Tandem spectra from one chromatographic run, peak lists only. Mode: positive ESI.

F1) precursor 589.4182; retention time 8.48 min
235.100 5
251.124 8
281.296 7
282.282 5
303.159 18
304.165 8
305.151 8
307.190 6
309.331 7
310.300 6
317.175 6
319.182 10
329.244 8
331.148 6
333.163 10
333.193 7
335.211 12
377.297 7
378.307 5
587.297 6
587.415 29
589.425 100

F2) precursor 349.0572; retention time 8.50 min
97.101 29
109.093 30
112.074 74
140.112 26
154.120 29
168.137 100
182.156 44
196.169 38
210.189 32
224.193 30
330.276 31
347.179 27

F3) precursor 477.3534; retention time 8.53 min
149.131 4
175.105 4
380.257 4
436.312 6
437.319 7
439.345 7
474.340 5
474.390 7
475.361 17
477.350 100

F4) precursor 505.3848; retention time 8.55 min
95.083 4
153.054 4
184.888 5
195.095 3
217.079 5
219.096 25
221.116 3
223.123 3
233.115 4
235.115 4
235.134 4
247.129 3
249.097 3
249.145 15
250.138 3
257.237 3
389.287 3
425.338 3
467.368 6
502.398 6
503.371 19
505.382 100

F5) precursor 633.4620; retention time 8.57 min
119.085 3
158.963 2
209.077 5
219.057 3
226.952 4
243.132 3
314.216 3
317.167 3
318.180 3
333.176 5
333.214 3
335.166 3
349.158 6
349.190 6
375.220 3
376.200 3
413.275 3
565.411 3
615.426 3
630.452 6
631.444 29
633.461 100

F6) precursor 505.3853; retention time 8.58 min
125.102 4
135.122 3
137.100 5
184.887 3
186.121 3
193.089 4
217.086 3
219.099 11
235.126 4
249.135 9
251.244 4
252.883 3
266.180 3
295.074 3
463.339 9
465.350 4
502.374 8
503.247 4
503.363 23
503.410 11
503.435 15
505.384 100

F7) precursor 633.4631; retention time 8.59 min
97.105 3
158.963 3
195.059 3
209.081 13
211.095 3
226.950 12
333.195 5
346.201 4
347.147 8
349.118 3
349.168 9
349.199 8
351.224 3
377.232 7
491.378 3
616.427 3
630.416 4
630.455 5
630.495 4
631.458 38
631.560 4
633.469 100

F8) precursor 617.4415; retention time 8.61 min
211.090 5
233.104 5
261.139 5
315.187 4
321.236 4
331.149 15
333.084 6
333.111 12
333.163 100
334.169 20
335.178 24
345.181 5
361.204 7
363.200 10
411.360 11
539.999 6
547.395 6
614.417 5
614.474 7
615.343 11
615.434 44
617.435 86

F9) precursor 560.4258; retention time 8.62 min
184.885 6
211.100 6
218.906 9
251.117 10
261.144 17
262.147 7
273.150 6
275.115 9
276.162 6
277.135 17
303.152 10
305.169 29
431.302 8
431.346 16
448.303 10
557.375 10
557.426 16
558.285 6
558.387 8
558.439 13
558.482 8
560.424 100

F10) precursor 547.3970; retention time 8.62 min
164.033 3
182.100 3
211.098 3
235.129 3
261.153 12
263.163 3
265.105 4
265.145 5
289.158 3
291.133 3
291.178 6
293.201 5
301.140 4
317.248 4
415.321 3
491.373 3
507.384 3
544.410 6
545.295 6
545.356 15
545.410 32
547.396 100

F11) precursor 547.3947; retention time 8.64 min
133.102 2
151.047 2
154.060 2
211.096 4
226.873 3
235.120 2
249.107 7
260.139 2
261.142 6
262.130 3
265.139 8
275.161 4
290.181 3
291.154 3
291.195 3
413.251 4
415.317 3
509.332 3
532.403 2
545.354 6
545.408 18
547.394 100

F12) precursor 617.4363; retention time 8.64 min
211.098 4
289.167 4
305.177 6
331.111 5
331.153 13
333.168 100
334.122 4
334.160 16
335.185 11
335.216 7
345.195 5
357.201 5
361.158 4
361.206 7
363.214 13
411.341 6
540.003 6
561.395 4
577.351 5
614.416 4
615.422 34
617.440 79

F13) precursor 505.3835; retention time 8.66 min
159.114 1
160.103 1
175.072 1
176.066 1
184.884 2
185.886 1
193.083 1
196.111 1
217.122 1
248.141 1
249.147 13
252.868 2
252.889 2
443.376 1
463.301 1
465.311 2
502.340 1
502.441 1
503.314 1
503.372 7
503.418 4
505.383 100

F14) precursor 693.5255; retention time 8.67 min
181.066 2
184.070 2
209.103 3
226.954 2
301.143 2
321.178 2
341.301 2
353.227 16
354.234 3
409.187 2
409.254 6
410.223 1
410.260 2
435.273 2
675.528 6
676.510 3
689.469 1
690.460 6
690.505 4
691.370 3
691.506 17
693.526 100

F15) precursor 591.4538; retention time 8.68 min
167.104 2
225.116 7
233.118 5
249.145 8
252.882 4
277.141 4
279.154 2
281.294 3
282.278 3
305.173 8
307.182 15
308.185 3
308.204 4
309.309 4
333.150 3
333.204 9
335.219 13
336.216 2
588.427 5
589.436 38
589.523 3
591.455 100

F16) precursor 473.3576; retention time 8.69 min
135.005 3
135.083 2
158.962 3
168.042 2
193.072 3
200.951 6
215.137 2
217.118 2
327.251 2
470.392 2
470.452 5
471.197 3
471.342 17
471.378 11
473.354 100

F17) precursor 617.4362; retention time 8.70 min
261.143 3
266.119 2
278.168 2
278.224 2
321.175 2
331.094 2
331.148 20
332.147 6
333.072 2
333.166 55
334.161 8
335.174 4
335.211 5
359.169 2
363.210 7
364.219 2
539.998 3
614.442 4
614.512 2
615.291 2
615.425 23
617.439 100

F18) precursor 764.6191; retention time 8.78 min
158.955 2
184.074 10
189.018 5
301.140 11
302.145 2
352.364 2
353.357 2
374.333 9
375.343 2
413.167 4
413.264 100
413.347 2
414.266 24
415.272 4
415.316 2
415.354 3
416.346 2
417.370 2
434.238 2
693.529 2
761.541 3
762.537 2

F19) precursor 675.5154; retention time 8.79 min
200.953 1
321.239 5
322.237 1
324.322 1
336.930 1
352.350 3
353.363 1
355.183 1
377.266 4
378.270 1
417.220 1
418.227 1
672.452 1
672.496 1
673.479 4
675.516 100

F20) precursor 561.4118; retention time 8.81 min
179.068 2
213.151 3
215.106 1
219.102 2
227.124 1
239.145 1
249.096 3
267.113 2
275.125 9
276.126 2
277.134 3
278.145 1
279.140 2
316.892 1
361.241 1
495.373 1
558.418 3
559.298 1
559.397 13
559.474 4
559.521 2
561.413 100

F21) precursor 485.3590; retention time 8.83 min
111.045 6
148.938 3
174.135 3
184.887 5
201.087 100
202.095 17
216.922 5
220.068 3
243.130 4
357.246 3
357.276 9
359.140 3
403.298 3
414.999 3
421.242 4
429.315 4
429.342 6
482.375 4
482.477 3
483.382 9
485.353 56

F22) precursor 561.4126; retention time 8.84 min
113.103 1
187.125 1
215.102 1
225.108 1
249.111 1
251.120 1
261.142 2
275.121 9
275.162 2
276.128 3
276.165 2
277.143 1
279.149 1
291.159 1
305.166 1
429.295 1
429.329 2
558.432 1
559.282 1
559.395 5
559.432 6
561.411 100

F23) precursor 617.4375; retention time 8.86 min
98.105 2
171.041 2
291.939 2
307.155 2
317.174 2
331.155 4
333.171 19
334.164 4
335.164 2
335.216 5
337.329 2
357.270 5
358.279 2
359.174 2
359.223 2
361.198 2
540.002 3
549.405 2
614.458 4
615.347 4
615.423 22
617.438 100

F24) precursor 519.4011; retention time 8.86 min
107.089 3
109.100 3
119.096 3
158.961 3
195.094 3
233.114 12
235.133 18
249.139 4
261.144 4
282.300 3
357.273 9
377.312 3
475.392 3
481.395 3
516.452 4
517.385 25
517.456 15
519.399 100

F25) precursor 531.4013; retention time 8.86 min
105.004 26
200.942 5
219.100 66
220.101 27
226.947 6
233.114 100
234.112 23
235.131 18
236.131 6
245.136 8
249.073 5
249.093 8
249.147 34
250.148 10
264.241 5
275.159 11
276.209 5
487.479 5
528.354 6
529.352 9
529.435 27
529.491 11

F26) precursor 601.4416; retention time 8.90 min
315.155 15
316.147 2
317.030 1
317.062 1
317.170 100
318.113 1
318.174 18
319.188 7
320.191 1
321.223 1
321.245 1
343.184 2
345.201 2
347.222 1
599.433 6
601.439 27

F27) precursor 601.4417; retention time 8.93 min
315.156 7
316.158 1
317.170 100
318.174 19
319.182 4
599.428 3
601.442 14

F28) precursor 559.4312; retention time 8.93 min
152.070 1
200.938 1
216.928 1
218.914 1
261.078 2
261.146 41
262.116 1
262.150 8
275.080 3
275.160 100
276.162 13
277.132 3
300.167 2
301.173 2
303.193 2
304.184 2
556.426 1
556.473 2
557.391 4
557.451 4
557.485 4
559.433 43

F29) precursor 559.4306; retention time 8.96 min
158.964 2
226.948 2
261.145 96
262.146 15
263.113 2
263.157 2
273.143 2
275.099 5
275.160 100
276.165 19
277.140 2
277.174 3
289.167 2
301.173 3
303.190 2
305.163 2
491.386 2
493.387 1
557.410 13
557.455 4
557.494 4
559.428 39

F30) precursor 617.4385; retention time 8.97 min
309.163 5
317.109 3
317.170 7
331.150 12
331.187 45
332.190 5
333.158 10
333.195 12
334.151 4
334.172 5
335.169 11
335.224 4
359.211 13
361.205 4
361.234 9
362.239 5
539.992 4
549.409 3
614.430 5
615.333 8
615.439 34
617.437 100

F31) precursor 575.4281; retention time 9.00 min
200.950 11
225.106 6
226.949 5
249.118 4
261.149 20
275.113 8
289.124 5
289.173 13
291.152 9
291.195 20
292.175 7
293.164 7
317.170 6
317.207 4
319.176 12
319.229 6
323.200 6
333.184 7
333.204 9
572.448 9
573.427 34
575.425 100

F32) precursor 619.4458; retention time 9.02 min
209.078 21
211.096 3
225.112 7
249.145 3
331.191 4
331.955 5
333.208 19
334.203 5
335.185 11
336.165 3
361.247 3
393.966 4
395.351 4
413.938 3
413.976 5
475.986 7
477.988 9
540.007 22
558.017 7
616.432 8
617.447 67
619.453 100

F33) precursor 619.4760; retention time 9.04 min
209.077 17
225.109 12
331.190 7
333.166 19
333.194 33
334.206 11
335.190 19
336.222 9
351.953 7
359.222 7
360.225 7
361.213 8
393.962 14
415.960 10
455.989 17
475.997 10
477.982 13
540.004 32
558.015 13
616.427 23
617.324 8
617.435 100

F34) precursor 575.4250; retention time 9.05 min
135.005 6
161.128 6
200.956 7
225.103 6
261.146 33
262.150 6
265.130 5
275.131 6
289.179 14
291.152 34
291.196 11
292.163 8
293.164 4
317.169 12
318.226 5
320.203 5
321.217 7
323.203 8
443.355 6
573.397 23
573.459 22
575.429 100

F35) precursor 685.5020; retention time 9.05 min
158.965 4
216.920 3
226.946 3
261.142 5
333.190 3
398.207 3
399.215 13
400.219 6
401.229 100
402.230 25
403.177 4
403.211 10
403.243 22
404.249 5
429.252 5
431.262 4
545.359 4
546.397 4
619.436 5
682.483 7
683.485 28
685.504 46

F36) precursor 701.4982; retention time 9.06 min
158.962 7
226.946 8
349.054 5
357.198 4
371.285 4
374.332 4
389.192 5
401.223 6
402.237 4
415.209 20
416.207 5
417.221 58
418.226 15
419.222 8
443.351 4
631.423 4
632.387 3
632.462 5
698.468 3
699.416 9
699.500 24
701.498 100

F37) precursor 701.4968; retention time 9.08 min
158.960 4
226.949 20
233.075 4
349.048 4
391.218 4
401.227 7
415.211 13
416.211 6
417.224 57
418.234 10
419.249 9
499.375 7
630.474 4
631.420 10
631.451 6
631.493 5
641.456 5
641.505 5
642.473 4
665.538 6
699.484 33
701.496 100

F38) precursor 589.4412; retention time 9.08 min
122.108 4
135.004 3
149.097 5
216.919 4
243.134 5
249.115 4
251.133 4
277.120 7
303.157 8
303.187 5
304.150 5
305.170 100
306.175 22
307.172 4
331.191 4
332.195 5
333.201 67
334.204 12
586.410 5
586.484 6
587.435 36
589.445 76

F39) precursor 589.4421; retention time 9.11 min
249.110 11
275.120 8
277.141 6
279.153 7
301.179 14
302.148 9
302.181 11
303.086 7
303.154 30
303.187 19
304.165 6
305.079 6
305.128 20
305.171 89
306.180 22
331.206 7
333.203 73
334.209 9
586.460 7
587.350 14
587.456 32
589.446 100

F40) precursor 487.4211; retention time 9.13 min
107.085 3
111.091 32
125.095 3
138.126 5
152.069 15
152.137 4
158.965 3
166.156 5
168.168 3
180.178 4
181.170 80
182.173 13
196.205 7
266.230 3
266.279 14
267.291 5
284.299 6
285.299 4
336.350 3
485.343 3
485.404 3
487.423 100

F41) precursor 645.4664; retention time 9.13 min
233.075 39
234.080 3
331.155 7
332.153 4
333.100 4
333.166 34
334.168 4
335.170 3
335.213 2
357.194 3
359.204 3
361.167 2
361.217 5
363.190 2
363.221 2
387.234 2
389.224 4
391.247 2
642.479 7
643.248 3
643.429 71
645.472 100

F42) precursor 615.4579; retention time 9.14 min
301.134 4
302.140 3
303.161 3
305.168 3
315.151 6
317.169 100
318.173 22
319.182 6
329.163 3
329.210 3
331.182 12
333.155 2
333.201 9
334.212 3
335.187 2
335.222 2
357.209 3
359.214 4
612.479 3
613.444 7
613.503 8
615.452 38

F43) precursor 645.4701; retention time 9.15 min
233.074 31
234.082 4
315.151 3
331.146 7
333.107 2
333.164 25
334.169 6
335.174 2
345.206 2
347.191 2
357.206 3
358.192 2
359.180 4
361.216 2
363.205 5
386.240 2
387.251 2
389.236 3
642.385 1
642.479 6
643.440 43
645.468 100

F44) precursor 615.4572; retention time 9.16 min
209.111 4
301.153 6
303.158 5
305.175 5
315.135 4
315.162 6
317.099 6
317.171 100
318.173 25
319.186 9
329.169 6
331.148 4
331.180 14
333.199 29
335.188 5
359.219 4
361.226 5
613.328 6
613.429 14
613.463 15
613.496 13
615.456 42

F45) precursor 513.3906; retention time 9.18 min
145.098 2
146.104 1
174.128 4
201.087 100
201.132 1
202.044 1
202.092 16
203.089 2
214.112 1
217.122 9
218.123 1
219.096 4
231.135 2
242.108 2
256.261 1
284.261 1
510.414 2
510.500 2
510.599 2
511.380 2
511.422 3
513.392 56

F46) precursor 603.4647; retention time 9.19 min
121.099 7
200.956 5
249.148 6
291.153 7
305.196 6
315.152 16
316.144 9
317.124 19
317.174 100
318.176 24
319.189 93
320.189 17
321.207 6
331.185 6
349.235 32
350.222 8
412.364 11
413.358 10
600.414 6
600.456 11
601.448 61
603.457 81

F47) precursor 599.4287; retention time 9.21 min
158.963 1
200.943 1
289.146 1
315.055 1
315.089 4
315.154 100
316.156 18
317.166 15
318.175 3
319.187 7
319.222 3
331.189 1
341.207 3
343.170 2
343.217 4
345.209 2
411.358 3
412.370 1
463.368 1
597.464 2
599.426 25

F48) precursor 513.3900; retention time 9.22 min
158.953 7
174.134 15
175.131 4
201.030 8
201.088 100
202.066 5
202.095 11
211.954 4
217.115 4
227.085 4
243.129 4
256.259 7
287.174 9
381.392 5
444.347 4
457.194 4
469.364 4
510.345 5
511.363 10
511.419 16
513.394 59

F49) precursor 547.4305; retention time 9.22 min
113.054 4
142.940 4
176.069 5
177.012 14
209.125 5
233.113 18
235.079 8
235.129 91
236.130 15
247.119 4
249.135 5
261.112 4
261.148 13
261.186 5
262.150 5
263.162 7
289.184 5
544.426 6
544.478 5
545.405 37
545.480 19
547.430 100

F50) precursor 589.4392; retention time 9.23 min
101.072 1
211.094 1
261.135 4
262.109 2
275.120 8
276.172 1
289.174 2
291.199 1
301.138 1
305.173 6
306.151 1
306.176 2
331.182 4
331.221 2
332.189 1
333.140 3
333.203 22
334.208 4
573.455 2
587.370 6
587.460 12
589.441 100

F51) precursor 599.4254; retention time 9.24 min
158.966 1
183.100 1
200.949 1
226.948 2
261.146 1
285.132 1
301.138 1
315.153 100
316.158 22
317.166 15
318.172 3
319.188 8
319.217 7
341.211 2
343.184 2
343.218 3
345.184 1
411.365 2
596.515 1
597.405 1
597.472 4
599.425 32

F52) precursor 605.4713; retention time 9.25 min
200.949 4
225.105 2
291.154 4
293.177 2
317.168 3
318.152 3
318.180 3
319.051 3
319.187 77
320.186 20
321.236 3
333.205 4
347.226 4
349.172 5
349.230 20
350.236 5
602.379 3
602.447 6
602.480 7
603.331 5
603.454 35
605.467 100

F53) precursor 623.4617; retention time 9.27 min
145.097 8
211.093 100
212.100 14
216.921 9
226.951 8
315.155 21
341.154 8
343.186 16
393.976 9
395.368 17
396.372 8
455.986 10
475.992 12
477.986 16
539.923 9
540.000 30
620.434 12
620.481 17
621.350 8
621.461 41
621.904 9
623.465 39

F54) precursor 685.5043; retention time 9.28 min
373.204 2
375.217 1
399.205 4
400.214 1
401.117 2
401.228 100
402.232 26
403.239 7
429.265 1
682.502 1
683.504 6
685.505 34

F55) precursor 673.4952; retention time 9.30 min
200.949 12
331.140 5
333.170 9
359.186 9
361.194 23
361.235 13
362.228 5
377.231 6
387.211 24
388.209 4
389.201 6
389.234 13
391.239 8
401.232 9
402.244 5
417.216 6
605.483 12
629.378 16
630.376 6
670.496 6
671.498 42
673.501 100

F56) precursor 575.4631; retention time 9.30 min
200.941 3
225.111 4
233.090 3
233.116 7
247.132 3
261.147 31
262.151 5
263.162 13
270.246 3
277.176 3
289.134 2
289.176 8
291.192 100
292.197 20
317.219 6
321.241 2
458.374 2
572.428 6
573.276 2
573.452 22
573.533 3
575.467 32

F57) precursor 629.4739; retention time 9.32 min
315.154 9
316.156 1
317.171 100
318.173 19
319.186 4
319.222 3
343.186 1
345.200 3
347.184 2
347.217 2
375.254 2
627.460 6
629.471 23

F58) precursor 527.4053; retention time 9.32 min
111.118 6
184.888 6
201.095 7
215.102 100
216.106 11
217.123 16
226.113 11
226.956 9
243.132 46
244.147 8
245.151 14
255.101 7
296.327 8
441.377 6
457.356 30
457.542 7
458.355 22
485.425 11
524.375 7
524.589 29
525.436 73
527.411 90

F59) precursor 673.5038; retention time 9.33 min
200.952 14
251.131 6
333.166 10
345.202 7
350.058 6
359.185 15
361.198 49
362.204 6
362.241 7
387.215 14
389.221 24
391.229 15
401.219 7
605.458 8
605.490 8
629.351 8
629.394 8
630.377 7
635.516 15
670.505 7
671.487 50
673.503 100

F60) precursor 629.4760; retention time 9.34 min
315.157 4
317.171 100
318.174 20
319.186 2
319.223 1
343.190 1
345.203 2
347.213 2
375.253 1
627.466 3
629.477 18

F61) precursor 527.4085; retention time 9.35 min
133.106 4
135.007 6
201.090 50
202.093 5
215.103 35
216.111 6
217.118 100
218.122 5
226.951 5
243.137 22
245.145 4
271.170 5
299.346 4
457.370 15
485.428 4
488.359 5
524.435 5
524.539 6
524.602 8
525.434 33
525.594 5
527.408 53

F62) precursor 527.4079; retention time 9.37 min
175.109 5
201.088 100
202.091 10
215.063 6
215.100 30
217.122 98
218.124 11
243.134 16
244.142 6
245.107 5
245.145 13
287.956 5
457.358 23
458.380 6
485.437 6
524.448 5
524.601 23
525.374 12
525.427 22
525.565 5
525.609 7
527.404 72

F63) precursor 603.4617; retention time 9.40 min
162.054 7
245.149 7
261.119 13
261.145 12
265.141 12
275.132 7
289.141 11
289.188 9
291.167 12
317.173 19
317.212 11
318.176 20
319.186 25
321.252 7
331.230 8
333.202 40
334.212 8
535.433 11
536.423 8
600.437 9
601.442 48
603.455 100

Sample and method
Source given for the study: animalia
MS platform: maXis
Preparation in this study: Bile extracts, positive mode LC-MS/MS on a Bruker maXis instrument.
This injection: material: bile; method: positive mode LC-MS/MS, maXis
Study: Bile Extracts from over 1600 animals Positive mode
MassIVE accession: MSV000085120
